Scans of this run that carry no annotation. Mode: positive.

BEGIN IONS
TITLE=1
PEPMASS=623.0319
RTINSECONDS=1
623.0312 999
540.0037 902
477.9850 339
558.0152 273
393.9625 194
475.9896 191
455.9814 185
413.9706 131
415.9648 129
331.9429 111
541.0061 88
351.9483 79
457.9789 65
289.9284 59
END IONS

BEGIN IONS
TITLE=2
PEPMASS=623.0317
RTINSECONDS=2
623.0319 999
540.0041 858
477.9846 318
558.0145 264
393.9627 194
475.9894 170
455.9814 156
415.9666 123
331.9432 106
413.9713 105
541.0057 95
351.9492 76
457.9762 68
289.9286 51
END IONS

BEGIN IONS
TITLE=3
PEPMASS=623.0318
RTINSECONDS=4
623.0316 999
540.0038 892
558.0150 308
477.9855 306
475.9887 206
393.9622 190
455.9821 161
413.9696 135
415.9648 135
331.9414 114
541.0045 94
351.9495 69
289.9296 64
457.9781 50
END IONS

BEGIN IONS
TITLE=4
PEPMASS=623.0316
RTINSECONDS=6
623.0320 999
540.0035 858
477.9839 323
558.0146 281
393.9628 202
475.9889 183
455.9826 180
415.9662 118
331.9428 114
541.0067 105
413.9696 99
351.9496 74
289.9284 61
457.9788 56
END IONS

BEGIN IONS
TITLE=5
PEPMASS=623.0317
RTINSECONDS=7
623.0319 999
540.0030 850
477.9849 338
558.0155 314
393.9625 199
475.9894 193
455.9819 182
415.9649 132
413.9694 126
331.9425 113
541.0060 113
351.9502 74
289.9295 71
457.9769 54
END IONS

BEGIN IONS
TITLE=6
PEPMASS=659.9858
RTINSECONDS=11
341.1972 999
355.1786 455
343.2138 397
342.2016 323
325.2044 315
339.1802 280
357.1937 215
622.0301 119
340.1876 108
344.2203 95
326.2016 90
356.1839 86
387.1783 82
357.1581 80
END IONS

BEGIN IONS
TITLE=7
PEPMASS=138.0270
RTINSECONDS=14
138.0271 999
94.0309 529
92.0151 413
93.0223 157
110.0283 145
77.9968 104
79.0048 85
96.0106 75
64.9992 49
95.0343 44
136.0109 42
125.0171 38
80.0127 25
67.0149 15
END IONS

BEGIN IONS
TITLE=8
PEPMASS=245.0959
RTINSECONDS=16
186.0773 999
245.0957 487
137.0428 341
230.0711 295
184.0612 248
150.0522 226
209.0723 105
155.0556 88
151.0594 84
163.0620 83
185.0685 66
153.0397 62
168.0658 59
187.0802 58
END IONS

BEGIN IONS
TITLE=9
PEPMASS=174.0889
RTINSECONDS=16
174.0884 999
98.0632 314
114.0602 271
83.0368 208
128.0778 164
127.0331 133
142.0589 104
82.0290 103
126.0255 38
100.0793 34
99.0675 33
84.0426 32
172.1095 31
102.0579 25
END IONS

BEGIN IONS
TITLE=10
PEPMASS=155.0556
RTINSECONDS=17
109.0442 999
110.0516 588
155.0556 360
95.0263 186
137.0430 97
111.0579 80
68.0109 41
END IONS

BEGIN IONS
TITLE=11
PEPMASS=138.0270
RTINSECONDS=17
138.0270 999
94.0311 544
92.0148 449
93.0229 197
77.9972 154
110.0287 150
96.0098 74
79.0052 60
95.0346 52
64.9999 51
125.0171 41
136.0123 31
120.0130 19
80.0135 18
END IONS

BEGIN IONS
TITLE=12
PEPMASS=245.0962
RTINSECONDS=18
186.0776 999
245.0961 398
230.0708 298
137.0428 271
184.0615 235
150.0524 197
209.0717 115
151.0602 112
168.0663 90
185.0713 78
163.0621 74
183.0533 74
138.0486 68
199.0865 67
END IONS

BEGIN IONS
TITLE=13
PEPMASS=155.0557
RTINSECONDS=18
109.0441 999
110.0519 619
155.0559 384
95.0264 255
137.0432 105
111.0577 78
68.0109 50
END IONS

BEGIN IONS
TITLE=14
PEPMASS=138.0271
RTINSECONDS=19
138.0268 999
94.0309 553
92.0153 332
110.0277 182
93.0213 178
77.9966 163
96.0107 77
79.0051 77
65.0010 60
95.0351 59
136.0105 33
125.0183 22
65.9946 20
80.0130 19
END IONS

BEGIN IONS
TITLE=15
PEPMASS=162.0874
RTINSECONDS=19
162.0874 999
144.0532 691
143.0459 286
117.0379 200
102.0587 163
115.0227 128
116.0760 100
145.0568 89
160.0704 79
155.0320 75
128.0213 61
116.0262 58
130.0601 55
91.0179 54
END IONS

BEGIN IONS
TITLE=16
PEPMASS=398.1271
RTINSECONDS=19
164.0459 999
162.0302 388
325.1053 114
176.0474 112
146.0337 97
165.0485 94
177.0556 90
381.0994 63
353.1019 53
172.0142 52
190.0282 51
148.0224 51
396.2272 43
147.0173 37
END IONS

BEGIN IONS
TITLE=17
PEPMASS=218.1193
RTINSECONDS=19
144.0533 999
84.9929 291
178.0257 179
143.0456 118
145.0568 116
184.1466 115
160.0156 76
119.0566 52
146.0691 51
129.0381 49
141.0417 41
146.0353 36
130.0341 35
157.0372 35
END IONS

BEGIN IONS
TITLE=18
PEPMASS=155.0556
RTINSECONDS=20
109.0441 999
110.0519 598
155.0558 373
95.0266 201
137.0438 111
111.0572 90
68.0104 56
96.0305 22
END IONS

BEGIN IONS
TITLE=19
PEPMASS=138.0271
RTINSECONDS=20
138.0273 999
94.0313 510
92.0153 418
93.0222 156
110.0282 155
77.9973 120
95.0346 63
96.0103 53
64.9996 47
79.0046 47
136.0117 30
65.9944 28
121.0606 24
124.0091 17
END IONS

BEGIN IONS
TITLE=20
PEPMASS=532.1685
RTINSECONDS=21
164.0456 999
381.0985 445
176.0470 429
325.1064 354
162.0305 320
177.0550 176
165.0483 113
353.1064 106
352.0728 104
382.1035 99
190.0281 75
326.1107 72
339.0883 68
175.0150 64
END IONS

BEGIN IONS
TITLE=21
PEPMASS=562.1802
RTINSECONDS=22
381.0999 999
164.0461 619
325.1080 436
162.0294 389
176.0473 348
353.1033 265
382.1031 222
177.0545 210
352.0705 161
194.0587 98
326.1103 97
165.0482 96
172.0153 89
190.0275 89
END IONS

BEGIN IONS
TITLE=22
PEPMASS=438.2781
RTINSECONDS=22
438.2787 999
436.2624 244
436.2244 119
406.2463 77
390.2128 59
149.0689 56
420.2288 56
119.0544 52
392.2334 52
279.1033 49
145.0734 48
215.0865 48
147.0534 46
153.0632 45
END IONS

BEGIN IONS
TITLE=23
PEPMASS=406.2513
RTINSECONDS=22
406.2511 999
404.2341 472
131.0571 221
157.0744 211
360.1728 193
390.2180 171
135.0520 143
145.0745 139
95.0165 132
201.0686 118
362.1868 118
161.0689 114
93.0349 109
155.0593 108
END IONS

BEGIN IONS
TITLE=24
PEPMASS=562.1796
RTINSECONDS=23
381.0991 999
164.0452 646
325.1066 418
176.0473 287
177.0541 253
353.1029 251
382.1044 237
162.0289 225
326.1100 128
352.0735 125
190.0276 106
194.0602 72
354.1078 61
380.1190 61
END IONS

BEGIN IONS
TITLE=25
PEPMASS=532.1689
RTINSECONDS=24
164.0458 999
381.0982 335
162.0298 334
176.0475 240
325.1069 233
353.1016 119
177.0544 112
165.0494 107
382.1036 82
532.1690 77
190.0275 63
352.0727 61
146.0331 52
326.1091 50
END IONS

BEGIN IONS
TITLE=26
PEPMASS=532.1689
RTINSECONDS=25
164.0457 999
162.0303 344
381.0987 277
325.1066 197
176.0475 150
353.1021 119
177.0547 107
165.0497 105
190.0280 65
146.0336 62
532.1675 61
352.0716 55
341.1030 53
163.0345 48
END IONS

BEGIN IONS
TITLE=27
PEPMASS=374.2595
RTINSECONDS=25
147.0537 999
175.0515 889
119.0552 773
105.0370 575
159.0910 506
161.0703 496
135.0881 490
157.0744 482
187.0896 473
169.0759 430
358.2291 416
135.0169 369
107.0169 360
145.0743 353
END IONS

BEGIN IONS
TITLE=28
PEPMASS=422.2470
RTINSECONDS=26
422.2462 999
420.2270 398
374.2236 255
147.0542 253
376.2400 250
420.2637 233
392.2335 230
107.0527 220
392.2733 218
95.0150 195
149.0330 183
151.0472 182
173.0730 181
159.0901 179
END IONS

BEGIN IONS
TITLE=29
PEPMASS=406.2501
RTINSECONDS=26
406.2507 999
404.2359 515
105.0363 384
161.0708 336
143.0596 318
95.0144 274
121.0340 255
119.0555 241
131.0579 233
107.0533 230
219.0453 219
185.0769 208
145.0712 207
404.1661 206
END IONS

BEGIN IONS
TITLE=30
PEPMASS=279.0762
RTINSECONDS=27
124.0571 999
108.0122 607
204.0229 477
155.9855 432
186.0104 293
92.0150 290
213.0936 191
279.0765 115
122.0417 71
95.0259 61
125.0601 56
109.0160 42
110.0277 38
205.0241 36
END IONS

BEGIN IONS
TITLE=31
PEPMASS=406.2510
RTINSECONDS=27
406.2504 999
149.0697 404
159.0897 348
404.2345 348
121.0340 321
105.0377 308
374.2223 293
145.0749 285
135.0520 283
163.0876 280
143.0588 277
389.1876 258
173.0724 257
179.0466 254
END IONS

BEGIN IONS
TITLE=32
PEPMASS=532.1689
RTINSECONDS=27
164.0458 999
381.0990 356
162.0297 258
176.0479 208
325.1061 137
165.0482 111
353.1015 101
190.0280 87
326.1086 67
146.0338 65
532.1678 62
382.1007 61
177.0542 60
341.1024 55
END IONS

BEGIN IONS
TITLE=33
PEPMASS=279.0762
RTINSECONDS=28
124.0569 999
108.0126 732
204.0228 454
155.9857 439
92.0147 376
186.0114 330
213.0925 207
279.0770 98
122.0410 88
95.0263 54
125.0608 47
123.0503 47
156.9884 38
205.0244 38
END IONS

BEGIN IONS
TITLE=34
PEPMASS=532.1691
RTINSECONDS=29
164.0457 999
381.0984 251
162.0299 249
176.0467 195
325.1053 192
177.0548 122
165.0491 119
353.1030 115
190.0282 77
532.1689 67
146.0332 55
326.1085 54
341.1021 54
382.1022 43
END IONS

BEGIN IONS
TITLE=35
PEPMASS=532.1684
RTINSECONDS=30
164.0454 999
162.0298 289
381.0991 276
325.1052 270
176.0466 215
353.1028 155
177.0541 145
165.0501 130
231.0573 77
382.1027 74
163.0332 66
326.1042 54
532.1649 48
190.0272 40
END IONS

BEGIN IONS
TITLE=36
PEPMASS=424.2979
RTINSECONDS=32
424.2989 999
422.2464 263
422.2837 185
131.0559 143
145.0736 117
157.0739 111
107.0532 105
105.0386 104
173.0698 100
95.0154 92
391.1654 92
147.0522 91
119.0550 90
135.0520 89
END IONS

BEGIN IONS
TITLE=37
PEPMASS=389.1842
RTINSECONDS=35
389.1852 999
346.1916 814
387.1695 259
119.0547 250
147.0547 249
187.0896 232
175.0508 196
332.2110 186
149.0695 152
157.0743 147
360.2047 134
107.0527 133
164.0198 132
162.0440 127
END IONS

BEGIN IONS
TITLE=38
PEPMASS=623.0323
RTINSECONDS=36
623.0314 999
540.0037 788
477.9843 278
558.0152 264
393.9622 180
475.9888 179
455.9817 165
413.9702 120
415.9657 110
331.9435 108
541.0057 97
351.9493 71
289.9297 66
457.9806 52
END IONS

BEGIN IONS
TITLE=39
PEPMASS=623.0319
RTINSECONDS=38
623.0321 999
540.0040 835
477.9847 316
558.0146 275
475.9893 199
393.9627 193
455.9820 169
413.9702 128
415.9641 114
541.0072 102
331.9424 101
351.9482 67
457.9784 64
289.9297 52
END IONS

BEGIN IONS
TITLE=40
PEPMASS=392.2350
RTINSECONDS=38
390.2536 999
346.1909 906
119.0561 363
392.2358 363
390.1882 303
147.0543 292
133.0727 266
107.0542 260
105.0384 225
332.2089 215
163.0510 202
109.0327 198
93.0363 186
177.0673 178
END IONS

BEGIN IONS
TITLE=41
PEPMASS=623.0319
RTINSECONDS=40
623.0312 999
540.0036 806
477.9843 340
558.0140 286
475.9891 180
393.9620 174
455.9816 171
415.9651 120
413.9686 116
331.9424 95
541.0059 79
351.9493 71
289.9300 57
353.9456 49
END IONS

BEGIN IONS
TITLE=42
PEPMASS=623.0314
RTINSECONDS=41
623.0312 999
540.0027 869
477.9847 331
558.0146 284
393.9627 197
475.9891 192
455.9818 171
415.9639 122
413.9698 112
331.9425 106
541.0057 90
351.9482 64
457.9804 56
289.9294 55
END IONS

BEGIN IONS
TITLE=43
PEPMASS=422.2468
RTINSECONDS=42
389.1841 999
422.2481 799
406.1995 513
133.0725 332
215.0432 331
405.1797 327
391.1988 319
376.2339 255
374.2226 234
403.1692 226
135.0506 209
166.0983 207
149.0702 197
343.1733 196
END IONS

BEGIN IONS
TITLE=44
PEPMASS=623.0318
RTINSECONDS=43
623.0316 999
540.0036 814
477.9845 315
558.0140 276
475.9901 166
393.9627 151
455.9813 140
413.9703 117
415.9646 108
541.0063 99
351.9500 73
331.9419 73
289.9301 55
457.9799 48
END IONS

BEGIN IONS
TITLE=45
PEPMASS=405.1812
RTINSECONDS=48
405.1784 999
403.1656 475
207.0790 148
387.1685 135
371.1734 122
133.0736 120
119.0537 116
389.1810 116
358.2259 107
373.1485 106
347.1384 105
233.0984 105
149.0680 104
114.0589 102
END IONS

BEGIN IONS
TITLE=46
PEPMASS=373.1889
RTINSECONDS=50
373.1881 999
371.1725 212
109.0339 64
175.0878 64
149.0709 59
145.0748 51
191.0849 51
161.0718 45
131.0553 44
157.0794 42
211.1287 41
185.1110 40
177.0685 39
173.0728 38
END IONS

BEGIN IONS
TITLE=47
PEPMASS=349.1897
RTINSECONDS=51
145.0744 999
163.0489 973
105.0374 935
119.0557 865
107.0534 851
131.0574 834
133.0719 825
157.0756 769
147.0529 768
161.0701 706
143.0582 668
149.0690 649
159.0921 631
175.0881 607
END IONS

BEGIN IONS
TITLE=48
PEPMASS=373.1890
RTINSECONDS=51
373.1892 999
371.1734 306
175.0870 70
97.0323 63
145.0744 63
105.0360 57
177.0662 57
173.0725 52
169.0746 50
161.0717 49
95.0138 44
93.0359 43
131.0575 43
233.1055 42
END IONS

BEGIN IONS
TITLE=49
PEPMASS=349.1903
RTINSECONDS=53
145.0739 999
119.0544 901
143.0571 888
147.0526 864
157.0754 849
105.0375 770
131.0570 737
109.0329 663
135.0515 631
133.0725 614
149.0688 608
117.0389 595
107.0530 587
161.0704 581
END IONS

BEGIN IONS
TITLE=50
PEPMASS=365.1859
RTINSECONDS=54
105.0373 999
157.0747 691
145.0739 672
119.0554 652
135.0522 645
131.0561 564
107.0533 560
93.0362 517
159.0914 510
143.0589 506
133.0719 459
161.0703 439
185.1107 431
121.0352 427
END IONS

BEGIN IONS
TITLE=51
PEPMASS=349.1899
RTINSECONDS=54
161.0717 999
105.0368 946
147.0533 811
131.0560 794
157.0759 769
133.0728 762
145.0735 757
159.0550 645
119.0545 641
135.0530 597
169.0774 590
93.0364 570
149.0691 561
121.0345 541
END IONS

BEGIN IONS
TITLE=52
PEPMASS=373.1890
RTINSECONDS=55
373.1885 999
371.1720 539
123.0499 104
371.1343 104
145.0744 103
213.1066 101
105.0387 97
143.0583 95
197.1124 86
95.0129 79
163.0517 72
315.1415 69
356.2500 69
357.1552 62
END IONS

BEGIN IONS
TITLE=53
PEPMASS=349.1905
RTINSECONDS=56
157.0754 999
119.0552 948
161.0708 921
135.0518 874
133.0727 871
145.0736 836
105.0366 834
147.0540 702
173.0710 658
131.0564 645
149.0699 645
171.0914 644
143.0583 610
95.0148 591
END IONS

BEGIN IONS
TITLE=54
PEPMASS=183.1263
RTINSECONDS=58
72.0430 999
113.9331 245
97.9345 153
140.9277 108
141.0437 82
176.9557 73
72.8991 71
91.0195 71
105.0411 68
73.0450 63
118.9099 63
168.0659 58
116.9419 56
95.0542 54
END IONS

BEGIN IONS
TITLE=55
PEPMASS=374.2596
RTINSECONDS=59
374.2597 999
173.0745 157
171.0931 136
119.0550 129
145.0736 109
177.0663 106
311.1906 105
166.0612 104
183.0959 100
163.0520 94
356.2508 89
157.0774 86
195.0950 85
209.1094 83
END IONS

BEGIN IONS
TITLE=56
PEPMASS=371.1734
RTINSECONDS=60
371.1730 999
173.0723 146
159.0910 121
145.0745 118
105.0368 107
157.0758 105
133.0720 96
143.0578 91
135.0889 81
119.0541 77
159.0567 73
131.0571 72
147.0908 67
175.0885 66
END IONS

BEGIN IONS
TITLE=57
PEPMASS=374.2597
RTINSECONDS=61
374.2598 999
119.0560 158
163.0486 141
177.0697 136
133.0732 131
131.0563 125
359.1714 120
159.0915 105
356.2495 104
372.1804 102
105.0379 101
145.0729 101
169.0752 97
173.0703 93
END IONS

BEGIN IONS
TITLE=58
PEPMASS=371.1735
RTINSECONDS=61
371.1731 999
149.0690 112
177.0664 110
157.0726 92
369.1908 91
143.0580 90
175.0879 85
169.0751 77
369.1561 72
119.0556 71
355.9417 70
109.0337 64
93.0350 63
341.1573 60
END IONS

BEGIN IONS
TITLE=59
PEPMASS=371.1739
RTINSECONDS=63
371.1719 999
95.0145 112
133.0723 89
369.1566 85
95.0510 83
369.1935 82
107.0535 82
341.1624 78
145.0751 76
105.0381 75
147.0901 66
177.0669 60
149.0691 59
211.1280 59
END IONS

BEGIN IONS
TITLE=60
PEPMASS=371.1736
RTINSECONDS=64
371.1728 999
369.1542 93
133.0739 82
315.1443 68
161.0716 59
171.0947 55
147.0881 54
135.0512 53
259.1121 51
143.0588 49
97.0312 48
145.0722 48
355.1712 47
119.0554 41
END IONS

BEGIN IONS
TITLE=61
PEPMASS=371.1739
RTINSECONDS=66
371.1732 999
315.1441 57
147.0536 41
369.1572 38
145.0741 38
123.0507 37
355.1769 33
135.0532 31
121.0379 30
99.0112 30
155.0601 29
161.0695 29
107.0536 27
157.0757 26
END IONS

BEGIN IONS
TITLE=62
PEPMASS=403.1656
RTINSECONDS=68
403.1627 999
358.2287 487
301.1656 334
357.1540 333
387.1681 279
401.1502 271
373.1519 247
401.1810 240
359.1758 227
401.2727 227
315.1443 177
175.0528 172
115.0223 165
215.0434 165
END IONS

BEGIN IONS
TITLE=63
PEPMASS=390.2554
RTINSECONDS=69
390.2560 999
319.1376 526
388.1721 475
371.1761 331
329.1581 293
357.1553 268
119.0554 258
163.0507 233
161.0701 224
107.0537 212
203.0861 203
173.0711 194
133.0729 190
135.0548 187
END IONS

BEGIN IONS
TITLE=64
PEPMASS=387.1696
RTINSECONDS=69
387.1699 999
341.1285 108
357.1592 103
317.1603 92
371.1756 92
355.1390 89
359.1754 88
329.1610 73
145.0747 65
341.1726 63
147.0514 62
329.1195 61
385.1492 59
149.0702 58
END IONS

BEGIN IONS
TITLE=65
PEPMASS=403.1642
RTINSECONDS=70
403.1689 999
301.1619 189
358.2285 171
221.0599 170
161.0716 164
371.1774 164
215.0490 158
357.1557 150
401.1857 148
233.0971 147
387.1701 140
105.0371 132
145.0733 119
373.1481 114
END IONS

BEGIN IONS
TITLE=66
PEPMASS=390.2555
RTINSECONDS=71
390.2553 999
388.1687 458
371.1754 346
219.0804 325
317.1592 310
319.1394 298
357.1565 293
105.0377 256
107.0526 175
373.1890 173
135.0533 170
205.0637 168
119.0542 166
131.0552 155
END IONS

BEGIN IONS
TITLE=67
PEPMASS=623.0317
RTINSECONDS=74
623.0316 999
540.0037 873
477.9849 309
558.0145 291
475.9888 195
393.9623 188
455.9828 186
415.9661 136
413.9710 121
331.9424 108
541.0051 107
351.9502 98
289.9300 72
457.9769 48
END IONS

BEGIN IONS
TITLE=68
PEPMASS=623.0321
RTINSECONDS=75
623.0317 999
540.0036 850
477.9852 321
558.0149 272
393.9625 189
475.9896 165
455.9826 147
413.9696 116
415.9653 99
541.0056 96
331.9417 96
351.9501 73
289.9286 52
373.9548 51
END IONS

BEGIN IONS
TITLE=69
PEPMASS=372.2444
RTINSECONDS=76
372.2473 999
161.0711 771
297.9759 648
131.0560 642
119.0535 629
203.0485 595
199.1323 586
107.0543 576
175.0865 564
177.0665 529
155.0604 501
343.1460 476
225.1454 460
143.0569 454
END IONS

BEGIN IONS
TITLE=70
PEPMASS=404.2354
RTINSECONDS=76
358.2276 999
359.2300 169
205.0882 87
340.2141 84
177.0672 57
192.0823 56
163.0508 47
360.2336 46
145.0745 45
193.0871 45
215.0871 41
251.1074 41
107.0540 34
191.0760 33
END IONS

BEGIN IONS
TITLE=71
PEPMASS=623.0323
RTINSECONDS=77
623.0314 999
540.0034 821
477.9844 286
558.0151 275
393.9630 188
475.9890 187
455.9829 157
415.9651 115
331.9426 107
413.9696 104
541.0071 88
351.9508 65
457.9785 55
289.9294 54
END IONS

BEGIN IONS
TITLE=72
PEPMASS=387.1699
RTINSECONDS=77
387.1692 999
355.1407 342
341.1258 212
385.1544 208
341.1669 163
249.1290 158
357.1567 149
359.1760 147
371.1720 124
329.1598 114
356.1452 113
369.1526 104
370.1656 104
187.0497 97
END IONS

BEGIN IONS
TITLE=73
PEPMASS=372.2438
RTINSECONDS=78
189.0670 999
163.0508 702
171.0931 695
145.0746 686
372.2422 676
119.0558 653
159.0927 624
273.1331 608
133.0694 556
121.0719 534
173.0706 498
131.0555 489
203.0952 485
341.1584 423
END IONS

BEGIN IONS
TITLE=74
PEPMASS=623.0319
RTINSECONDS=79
623.0318 999
540.0042 821
477.9850 296
558.0146 295
393.9627 182
475.9887 179
455.9829 152
413.9684 118
415.9642 101
541.0057 97
331.9438 87
351.9501 65
289.9286 59
457.9781 52
END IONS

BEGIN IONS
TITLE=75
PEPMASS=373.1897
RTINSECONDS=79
373.1892 999
371.1733 390
189.0676 47
217.0684 45
259.1145 45
143.0590 45
105.0383 45
93.0350 40
100.9378 40
135.0531 39
147.0556 39
157.0731 39
123.0504 38
163.0478 37
END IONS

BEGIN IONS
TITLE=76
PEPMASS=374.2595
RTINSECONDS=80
374.2602 999
147.0517 455
119.0551 396
157.0753 360
133.0728 359
159.0905 337
372.1754 315
217.0638 256
143.0565 251
161.0696 248
189.0668 235
175.0532 234
145.0732 231
121.0347 227
END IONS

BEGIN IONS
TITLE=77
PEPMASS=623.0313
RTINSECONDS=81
623.0313 999
540.0029 770
477.9845 278
558.0152 244
393.9627 160
475.9895 154
455.9806 131
415.9659 113
413.9704 107
331.9425 99
541.0070 88
351.9503 64
289.9290 47
457.9788 42
END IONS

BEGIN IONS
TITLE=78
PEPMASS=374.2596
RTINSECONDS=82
374.2592 999
372.1773 589
119.0557 586
105.0384 479
147.0552 431
163.0482 426
145.0735 393
157.0744 374
159.0545 364
247.1140 352
161.0708 304
93.0368 298
175.0509 287
185.1109 276
END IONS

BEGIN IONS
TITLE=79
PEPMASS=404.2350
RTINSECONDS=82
358.2275 999
359.2323 234
205.0901 110
192.0797 99
193.0867 60
340.2139 58
163.0499 52
147.0534 47
215.0869 45
177.0668 44
131.0568 43
373.1542 43
271.0772 41
145.0750 39
END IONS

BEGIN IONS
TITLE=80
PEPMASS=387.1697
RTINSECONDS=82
387.1689 999
359.1769 281
371.1740 251
329.1611 239
385.1525 211
341.1653 192
187.0896 161
187.0473 160
341.1248 153
357.1531 151
327.1427 143
355.1445 136
191.0457 133
247.1128 127
END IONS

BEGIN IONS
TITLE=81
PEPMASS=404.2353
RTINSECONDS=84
358.2278 999
359.2307 218
271.0782 160
192.0773 80
193.0865 72
340.2164 67
373.1535 61
272.0819 60
96.0470 56
119.0542 55
159.0547 54
343.2039 51
219.1086 49
369.1562 48
END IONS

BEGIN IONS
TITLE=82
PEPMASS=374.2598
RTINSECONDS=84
247.1146 999
374.2587 601
143.0567 382
107.0534 360
372.1810 354
169.0777 244
357.1579 244
248.1169 225
161.0698 218
171.0910 218
135.0534 205
355.1753 203
175.0505 200
145.0750 193
END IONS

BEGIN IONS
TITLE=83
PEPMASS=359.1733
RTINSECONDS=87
359.1725 999
357.1929 189
357.1586 41
169.0795 24
107.0532 24
157.0758 21
105.0378 18
145.0748 18
143.0574 17
159.0560 17
183.0929 15
173.0748 13
175.0876 13
195.0958 11
END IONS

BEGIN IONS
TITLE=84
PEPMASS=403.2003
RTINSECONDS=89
403.2008 999
259.1139 166
357.1208 112
373.1879 69
233.0957 56
301.1631 41
387.1729 37
273.1322 32
369.1577 31
189.0693 29
371.1352 25
401.1836 25
374.1852 24
260.1176 22
END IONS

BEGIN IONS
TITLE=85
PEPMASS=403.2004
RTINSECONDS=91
403.2001 999
357.1202 239
259.1153 128
233.0956 122
373.1859 74
373.1539 61
271.0808 52
401.1873 51
189.0658 45
359.1363 43
387.1692 41
93.0360 39
247.1144 39
315.1461 39
END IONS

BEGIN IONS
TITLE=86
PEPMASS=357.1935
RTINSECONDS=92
357.1925 999
355.1804 161
136.0492 121
151.0727 121
157.0771 77
107.0527 74
109.0327 66
169.0772 62
119.0553 59
259.0696 52
215.0876 51
145.0729 49
155.0586 47
195.0943 44
END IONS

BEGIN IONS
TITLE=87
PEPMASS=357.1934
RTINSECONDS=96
357.1933 999
343.1767 658
355.1780 430
133.0719 151
147.0531 104
149.0683 104
105.0386 93
169.0750 89
142.0491 84
151.0842 75
119.0552 71
121.0347 71
339.1790 69
133.0359 65
END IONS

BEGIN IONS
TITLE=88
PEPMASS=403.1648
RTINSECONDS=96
373.1561 999
369.1590 878
401.1817 679
233.0945 641
357.1549 546
343.1402 477
151.0504 428
387.1689 423
131.0572 410
161.0724 379
109.0325 313
163.0476 311
133.0715 293
247.1110 280
END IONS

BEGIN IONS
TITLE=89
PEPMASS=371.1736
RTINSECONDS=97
371.1722 999
369.1572 165
95.0527 83
107.0535 76
163.0498 75
157.0761 75
119.0559 73
135.0509 71
177.0618 70
121.0714 64
185.1102 55
145.0748 54
123.0496 53
159.0914 53
END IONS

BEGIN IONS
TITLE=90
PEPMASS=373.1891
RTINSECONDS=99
373.1889 999
371.1725 163
91.0197 22
107.0541 21
105.0381 21
177.0681 20
165.0636 20
133.0728 18
157.0759 18
93.0354 17
189.0681 17
145.0711 17
173.0692 17
217.0615 16
END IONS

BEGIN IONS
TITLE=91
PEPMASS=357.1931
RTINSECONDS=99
357.1927 999
343.1770 320
355.1779 225
107.0526 93
145.0717 92
119.0526 90
157.0735 77
131.0575 67
123.0514 67
117.0361 66
105.0373 63
161.0728 60
269.1779 56
147.0510 53
END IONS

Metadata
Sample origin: Sarcophyton glaucum
Acquired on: maXis
Preparation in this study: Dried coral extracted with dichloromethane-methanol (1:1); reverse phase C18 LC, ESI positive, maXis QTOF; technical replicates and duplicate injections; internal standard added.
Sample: latitude and longitude as deposited: 7.70 N, 134.56 E; method: C18 reverse phase, ESI positive, maXis; extract: dichloromethane-methanol (1:1); strain: S. glaucum clade D; material: soft coral crude extract
Title: Sarcophyton coral samples from Palau
